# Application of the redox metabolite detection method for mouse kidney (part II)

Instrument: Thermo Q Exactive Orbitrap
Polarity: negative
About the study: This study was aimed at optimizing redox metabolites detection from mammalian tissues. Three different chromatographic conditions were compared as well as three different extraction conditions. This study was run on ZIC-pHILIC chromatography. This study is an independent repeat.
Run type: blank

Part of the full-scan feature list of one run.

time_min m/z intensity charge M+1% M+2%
0.18 248.973 2.9e6 - - -
0.18 115.040 1.3e6 - - -
0.20 261.149 1.1e6 - - -
0.20 121.029 4.0e6 1 7 -
0.20 91.022 2.8e6 - - -
0.20 89.024 1.9e6 - - -
0.20 115.076 1.3e6 - - -
0.20 73.029 1.0e6 - - -
0.20 129.019 1.0e6 - - -
0.20 101.061 9.6e5 - - -
0.20 145.051 5.6e5 - - -
0.23 112.985 1.4e7 1 3 -
0.23 117.056 9.1e6 - - -
0.23 165.019 5.1e6 1 8 -
0.23 87.045 5.1e6 - - -
0.23 265.147 4.5e6 - - -
0.23 135.945 2.0e6 - - -
0.23 115.004 1.8e6 - - -
0.23 171.139 1.5e6 - - -
0.23 84.991 1.4e6 - - -
0.23 514.284 1.2e6 1 38 -
0.23 103.004 1.1e6 - - -
0.23 137.940 1.0e6 - - -
0.23 162.982 8.3e5 - - -
0.23 311.169 7.9e5 - - -
0.23 100.986 7.9e5 - - -
0.23 114.936 7.9e5 - - -
0.23 169.087 7.7e5 - - -
0.23 178.977 7.7e5 - - -
0.23 156.895 6.8e5 - - -
0.23 201.077 6.7e5 - - -
0.23 133.014 6.3e5 - - -
0.23 161.045 6.1e5 - - -
0.23 203.056 5.4e5 - - -
0.23 137.024 5.3e5 - - -
0.23 138.020 4.9e5 - - -
0.23 161.894 4.7e5 - - -
0.25 94.981 4.5e6 - - -
0.25 143.108 2.7e6 1 11 -
0.25 129.056 1.1e6 - - -
